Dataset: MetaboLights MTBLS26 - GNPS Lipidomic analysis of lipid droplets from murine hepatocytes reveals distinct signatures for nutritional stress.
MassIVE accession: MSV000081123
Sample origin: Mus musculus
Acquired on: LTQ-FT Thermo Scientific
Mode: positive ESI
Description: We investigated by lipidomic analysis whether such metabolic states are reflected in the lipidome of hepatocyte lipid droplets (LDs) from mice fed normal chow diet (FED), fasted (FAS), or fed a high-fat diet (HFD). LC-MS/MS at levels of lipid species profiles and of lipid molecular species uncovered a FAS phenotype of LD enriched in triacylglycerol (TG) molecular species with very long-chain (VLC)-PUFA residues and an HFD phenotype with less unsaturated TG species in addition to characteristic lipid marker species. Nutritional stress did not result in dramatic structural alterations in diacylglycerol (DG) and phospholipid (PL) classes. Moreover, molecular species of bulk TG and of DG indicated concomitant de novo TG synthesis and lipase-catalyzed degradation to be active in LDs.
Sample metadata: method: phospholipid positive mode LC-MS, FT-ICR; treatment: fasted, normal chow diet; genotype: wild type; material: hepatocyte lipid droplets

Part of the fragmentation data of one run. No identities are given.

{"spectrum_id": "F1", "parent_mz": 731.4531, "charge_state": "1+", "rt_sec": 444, "mass_to_charge": [624.475,687.329,442.300,713.416,714.505,184.144,699.952,646.127,662.682,283.182,383.273,459.000,658.091,685.000,595.364,679.182], "ab": [1.000,0.487,0.471,0.263,0.239,0.222,0.211,0.112,0.107,0.053,0.043,0.043,0.036,0.036,0.035,0.035]}

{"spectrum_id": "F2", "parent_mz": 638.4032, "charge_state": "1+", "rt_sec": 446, "mass_to_charge": [453.338,580.029,184.142,439.342,341.268,185.081,365.260,580.593,621.309,603.376,186.169,338.977,198.128,620.549], "ab": [1.000,0.401,0.263,0.115,0.090,0.061,0.038,0.028,0.026,0.022,0.016,0.014,0.013,0.010]}

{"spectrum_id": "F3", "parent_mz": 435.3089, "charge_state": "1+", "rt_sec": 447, "mass_to_charge": [216.131,217.106,379.227,378.245,188.068,189.082,417.283,218.080,172.187,420.361,407.325,171.206,201.062,173.141,228.190,187.099,202.141,229.119,174.126,231.226,230.166], "ab": [1.000,0.939,0.543,0.133,0.110,0.066,0.039,0.030,0.030,0.030,0.027,0.025,0.022,0.021,0.021,0.020,0.019,0.015,0.014,0.011,0.010]}

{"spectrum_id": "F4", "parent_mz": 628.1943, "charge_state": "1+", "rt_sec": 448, "mass_to_charge": [355.228,466.348,610.360,371.001,467.225,328.188,428.236,592.433,327.164,353.223,439.362,465.455,438.193,347.184,341.286,467.763,444.995,609.135,440.047,492.142,300.678,427.305,447.223,595.498,240.227,329.236,560.321,447.771], "ab": [1.000,0.539,0.443,0.322,0.319,0.224,0.216,0.186,0.176,0.105,0.086,0.074,0.070,0.065,0.063,0.058,0.050,0.048,0.045,0.045,0.036,0.035,0.035,0.034,0.033,0.032,0.032,0.031]}

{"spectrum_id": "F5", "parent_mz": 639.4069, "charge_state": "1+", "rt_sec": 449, "mass_to_charge": [454.355,581.065,341.306,453.318,440.459,580.134,184.101,365.313,570.992,342.309,339.222,621.535,439.128,185.221,604.533,622.685,366.304,367.426,245.090,402.316], "ab": [1.000,0.501,0.145,0.135,0.126,0.108,0.092,0.062,0.052,0.047,0.044,0.038,0.029,0.025,0.024,0.023,0.022,0.020,0.013,0.010]}

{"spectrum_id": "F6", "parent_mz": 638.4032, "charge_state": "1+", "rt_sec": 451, "mass_to_charge": [453.289,184.045,580.071,439.232,185.027,341.339,186.111,621.422,580.583,365.263,603.487,339.335,367.349,438.122,198.122,263.293], "ab": [1.000,0.476,0.446,0.136,0.125,0.116,0.039,0.038,0.034,0.030,0.028,0.022,0.014,0.013,0.012,0.011]}

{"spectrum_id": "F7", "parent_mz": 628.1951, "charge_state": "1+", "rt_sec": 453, "mass_to_charge": [355.216,466.486,371.018,610.468,592.617,467.356,354.070,444.911,223.040,439.239,327.331,328.257,609.590,465.559,356.359,611.226,569.288,452.463,329.091,583.546,429.241,428.046,541.762,237.231,413.128,377.318,337.049,313.313], "ab": [1.000,0.424,0.385,0.346,0.317,0.303,0.283,0.199,0.166,0.137,0.121,0.109,0.107,0.090,0.059,0.053,0.052,0.051,0.044,0.044,0.034,0.032,0.031,0.027,0.027,0.026,0.026,0.025]}

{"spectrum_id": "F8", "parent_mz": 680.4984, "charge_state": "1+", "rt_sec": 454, "mass_to_charge": [622.432,407.288,381.417,663.682,409.353,575.571,645.436,467.191,491.444,383.276,595.776,617.492,612.232,577.499,519.323,558.545,231.091,367.273,532.364,621.909,408.455,329.727], "ab": [1.000,0.931,0.800,0.447,0.408,0.405,0.280,0.271,0.187,0.184,0.169,0.104,0.097,0.094,0.093,0.061,0.060,0.046,0.046,0.045,0.043,0.042]}

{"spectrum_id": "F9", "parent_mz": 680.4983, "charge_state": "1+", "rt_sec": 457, "mass_to_charge": [381.398,383.219,622.541,663.402,407.375,617.154,575.692,612.191,409.366,350.770,662.776,547.503,557.510,543.500,380.727,462.909,481.545,565.364,491.000,519.273,335.091,539.455,617.727,437.182], "ab": [1.000,0.968,0.806,0.796,0.779,0.413,0.398,0.297,0.205,0.154,0.153,0.148,0.122,0.099,0.063,0.057,0.057,0.055,0.055,0.053,0.053,0.049,0.049,0.045]}

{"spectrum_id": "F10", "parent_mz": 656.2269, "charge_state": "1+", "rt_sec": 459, "mass_to_charge": [370.897,355.046,223.044,445.022,383.220,206.921,267.093,467.383,592.899,296.838,444.347,592.352,341.142,429.177,466.356,638.500,281.081,493.464,225.071,610.318,208.896,637.861,481.321,240.740,148.959,597.763,456.494,388.405], "ab": [1.000,0.749,0.343,0.316,0.187,0.131,0.126,0.090,0.087,0.080,0.058,0.048,0.046,0.045,0.045,0.033,0.033,0.032,0.031,0.027,0.027,0.026,0.024,0.018,0.017,0.015,0.015,0.015]}

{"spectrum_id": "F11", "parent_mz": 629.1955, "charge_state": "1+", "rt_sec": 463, "mass_to_charge": [355.261,467.353,611.373,439.405,468.366,327.215,492.975,453.518,593.523,356.332,560.947,610.522,341.276,428.324,601.451,486.677,421.503,165.094,438.868,571.410,328.146,372.145,347.409,598.324,556.310,265.318,501.232,183.042], "ab": [1.000,0.724,0.272,0.258,0.096,0.093,0.074,0.073,0.058,0.044,0.043,0.041,0.029,0.026,0.023,0.023,0.022,0.021,0.020,0.020,0.020,0.017,0.016,0.016,0.016,0.016,0.016,0.014]}

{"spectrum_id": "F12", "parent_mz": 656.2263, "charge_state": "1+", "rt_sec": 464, "mass_to_charge": [371.011,355.060,223.128,445.081,592.536,206.967,383.235,638.630,356.324,281.003,370.442,467.278,266.929,495.533,494.603,620.445,612.359,639.380,165.179,588.320,382.454,610.518,429.056,494.098,493.236,481.486,209.140,596.310], "ab": [1.000,0.817,0.337,0.223,0.125,0.096,0.092,0.079,0.077,0.073,0.065,0.063,0.058,0.034,0.034,0.033,0.028,0.026,0.025,0.024,0.024,0.022,0.020,0.019,0.017,0.015,0.014,0.014]}

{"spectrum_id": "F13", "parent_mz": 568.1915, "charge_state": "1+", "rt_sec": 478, "mass_to_charge": [518.974,370.838,550.278,518.178,500.180,354.902,499.413,283.252,549.462,313.082,551.546,522.725,239.138,421.492,396.404,505.321,294.869,491.589,510.273,559.091,328.182,297.182], "ab": [1.000,0.297,0.097,0.078,0.071,0.065,0.064,0.062,0.057,0.045,0.037,0.035,0.032,0.028,0.027,0.027,0.022,0.022,0.014,0.012,0.011,0.010]}

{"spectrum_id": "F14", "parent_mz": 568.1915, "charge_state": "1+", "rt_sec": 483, "mass_to_charge": [518.720,370.920,368.274,500.113,551.175,431.789,550.442,313.168,535.177,239.139,449.319,296.306,547.772,168.045,355.141,500.764,515.599,275.232,507.320,282.769,509.321,519.364,380.182], "ab": [1.000,0.537,0.109,0.063,0.054,0.051,0.044,0.043,0.040,0.028,0.024,0.023,0.023,0.022,0.021,0.019,0.019,0.018,0.017,0.017,0.017,0.013,0.011]}

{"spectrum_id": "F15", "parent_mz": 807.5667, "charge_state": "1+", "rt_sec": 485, "mass_to_charge": [789.385,465.370,464.268,482.978,627.511,184.027,739.221,790.193,482.046,670.834,788.715,779.315,437.311,772.765,264.319,792.945,424.403,659.498,745.960,631.866,666.409], "ab": [1.000,0.413,0.301,0.099,0.058,0.057,0.056,0.042,0.042,0.039,0.037,0.030,0.023,0.023,0.019,0.019,0.018,0.017,0.017,0.015,0.014]}

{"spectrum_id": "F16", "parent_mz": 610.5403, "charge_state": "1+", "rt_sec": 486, "mass_to_charge": [354.963,575.451,313.218,337.339,371.046,267.028,281.057,593.381,592.565,486.567,221.139,338.961,542.937,489.263,356.004,311.220,263.194,577.017,537.047], "ab": [1.000,0.134,0.118,0.106,0.087,0.083,0.079,0.069,0.053,0.046,0.045,0.028,0.019,0.016,0.012,0.011,0.011,0.011,0.010]}

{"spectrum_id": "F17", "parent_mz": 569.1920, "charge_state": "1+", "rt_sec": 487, "mass_to_charge": [519.979,368.271,551.309,500.787,533.095,371.954,550.358,506.181,369.272,348.099,313.270,523.137,370.788,551.957,298.782,510.324,269.960,311.677,269.140,285.316,534.670,295.135,421.292,503.964,549.317,182.182,397.273,519.455], "ab": [1.000,0.299,0.263,0.242,0.162,0.152,0.141,0.119,0.101,0.092,0.078,0.066,0.064,0.048,0.047,0.047,0.046,0.045,0.042,0.042,0.042,0.041,0.039,0.039,0.036,0.022,0.021,0.021]}

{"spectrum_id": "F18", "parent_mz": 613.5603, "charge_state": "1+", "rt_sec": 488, "mass_to_charge": [357.906,357.181,356.069,578.458,340.325,595.660,355.086,452.192,569.371,314.191,596.428,486.727,373.897,277.175,567.983,465.318,342.283,544.726,553.320,546.002,269.001,327.181,466.279,475.864,339.313,476.958,283.225,473.044], "ab": [1.000,0.750,0.553,0.451,0.379,0.320,0.245,0.170,0.150,0.141,0.130,0.128,0.126,0.123,0.118,0.114,0.114,0.114,0.108,0.101,0.099,0.096,0.094,0.086,0.072,0.071,0.070,0.065]}

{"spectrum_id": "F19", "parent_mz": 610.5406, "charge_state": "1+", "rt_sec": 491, "mass_to_charge": [354.976,575.476,313.331,592.761,221.149,337.330,281.036,267.102,486.441,339.173,370.933,311.118,593.578,488.984,415.077,463.462,491.550,576.909], "ab": [1.000,0.162,0.134,0.105,0.082,0.073,0.069,0.061,0.051,0.049,0.045,0.040,0.035,0.015,0.015,0.011,0.011,0.010]}

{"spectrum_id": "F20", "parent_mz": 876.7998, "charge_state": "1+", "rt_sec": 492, "mass_to_charge": [577.488,603.618,859.681,603.084,859.057,829.864,789.685,808.547,845.364,508.364,864.727], "ab": [1.000,0.639,0.246,0.167,0.153,0.050,0.033,0.032,0.020,0.020,0.016]}

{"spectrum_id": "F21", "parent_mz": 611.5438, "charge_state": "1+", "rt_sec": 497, "mass_to_charge": [355.967,354.981,542.769,593.487,281.990,594.108,370.981,268.052,372.131,576.494,577.836,221.048,338.303,577.318,311.385,526.512,281.001,422.365,342.319,588.009,267.096,521.685,312.283,403.365,313.002,579.684,337.318,222.140], "ab": [1.000,0.579,0.139,0.092,0.088,0.075,0.062,0.060,0.058,0.051,0.049,0.049,0.047,0.036,0.024,0.021,0.021,0.021,0.021,0.021,0.019,0.019,0.018,0.018,0.017,0.016,0.015,0.012]}

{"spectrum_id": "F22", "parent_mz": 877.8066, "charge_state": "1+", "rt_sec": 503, "mass_to_charge": [578.521,604.489,860.780,603.429,577.745,577.106,842.825,701.419,859.234,833.777,573.412,818.587,623.364,831.000], "ab": [1.000,0.972,0.353,0.338,0.313,0.214,0.112,0.069,0.069,0.069,0.062,0.055,0.035,0.034]}

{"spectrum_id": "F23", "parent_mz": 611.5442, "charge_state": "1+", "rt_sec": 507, "mass_to_charge": [355.956,354.966,593.729,576.585,281.120,221.187,371.851,594.375,542.627,266.968,338.301,313.324,222.138,314.120,268.034,453.988,282.102,370.793,414.991,567.364,450.313,577.953,457.875,543.468,340.382], "ab": [1.000,0.724,0.164,0.100,0.085,0.078,0.075,0.067,0.065,0.062,0.051,0.044,0.031,0.030,0.027,0.026,0.025,0.020,0.018,0.018,0.016,0.015,0.013,0.012,0.011]}

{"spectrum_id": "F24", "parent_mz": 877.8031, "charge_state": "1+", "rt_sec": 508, "mass_to_charge": [578.612,604.430,577.514,603.321,860.641,843.583,574.146,719.497,339.137,795.041,659.137,767.636,817.182,830.818], "ab": [1.000,0.973,0.603,0.172,0.154,0.093,0.070,0.066,0.065,0.061,0.048,0.027,0.025,0.024]}

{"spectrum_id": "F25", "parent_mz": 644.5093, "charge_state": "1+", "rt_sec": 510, "mass_to_charge": [626.463,371.276,464.315,576.630,469.131,221.181,600.500,373.406,520.587,454.233,463.395,257.230,598.487,276.308,446.509,448.504,455.409,554.589,231.956,343.228,264.182,479.091,627.455,622.909,254.182,612.636,398.091,614.818], "ab": [1.000,0.179,0.112,0.069,0.060,0.045,0.044,0.038,0.036,0.036,0.034,0.032,0.031,0.029,0.029,0.029,0.029,0.028,0.027,0.026,0.018,0.016,0.015,0.015,0.015,0.013,0.012,0.012]}

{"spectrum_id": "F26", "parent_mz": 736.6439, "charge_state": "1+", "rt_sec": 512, "mass_to_charge": [463.277,575.431,439.258,437.410,465.335,719.628,603.354,263.282,638.428,701.497,585.702,577.656,245.103,667.794,491.395,595.533,616.451], "ab": [1.000,0.959,0.906,0.280,0.195,0.089,0.085,0.067,0.056,0.052,0.044,0.039,0.038,0.034,0.020,0.016,0.013]}

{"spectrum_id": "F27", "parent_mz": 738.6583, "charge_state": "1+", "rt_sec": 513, "mass_to_charge": [465.301,577.420,439.319,670.440,467.397,721.305,576.566,440.421,549.483,441.371,493.374,721.830,464.366,597.399,451.310,463.411,437.157,720.184,543.833], "ab": [1.000,0.640,0.619,0.121,0.073,0.056,0.051,0.042,0.041,0.041,0.037,0.035,0.032,0.022,0.018,0.016,0.015,0.015,0.010]}

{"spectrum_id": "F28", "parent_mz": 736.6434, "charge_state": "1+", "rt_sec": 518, "mass_to_charge": [463.249,575.413,439.288,465.283,437.365,719.420,577.556,462.541,616.676,263.323,654.646,638.499,491.381,610.075,668.634,718.531,603.469,313.197,201.180,498.402,701.673,440.287,579.280,456.322,571.592,610.678], "ab": [1.000,0.987,0.910,0.243,0.233,0.148,0.066,0.045,0.040,0.039,0.029,0.026,0.022,0.022,0.019,0.019,0.017,0.016,0.016,0.015,0.014,0.014,0.013,0.013,0.011,0.010]}

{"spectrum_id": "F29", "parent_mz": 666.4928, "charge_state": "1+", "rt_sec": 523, "mass_to_charge": [367.220,649.521,504.510,486.353,648.486,369.359,631.299,597.789,393.259,603.291,575.501,628.403,491.504,589.171,634.363,425.801,603.839,315.283,203.092,621.233,465.407,608.189,368.000,585.676,313.133,245.228,421.224,477.232], "ab": [1.000,0.448,0.426,0.340,0.260,0.241,0.137,0.116,0.110,0.079,0.072,0.064,0.058,0.058,0.056,0.053,0.051,0.042,0.037,0.036,0.036,0.035,0.034,0.028,0.027,0.027,0.027,0.024]}

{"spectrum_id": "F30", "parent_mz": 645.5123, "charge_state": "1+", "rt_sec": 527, "mass_to_charge": [627.392,571.421,465.224,447.293,505.257,277.326,577.712,449.526,477.319,389.379,391.440,576.815,585.553,561.276,388.865,480.412,263.218,543.501,429.411,303.220,464.132,463.038,461.496,617.583,508.958,485.412,203.909,419.273], "ab": [1.000,0.180,0.175,0.167,0.132,0.119,0.093,0.090,0.084,0.082,0.080,0.075,0.061,0.057,0.049,0.047,0.043,0.042,0.042,0.041,0.040,0.040,0.034,0.033,0.031,0.030,0.023,0.018]}
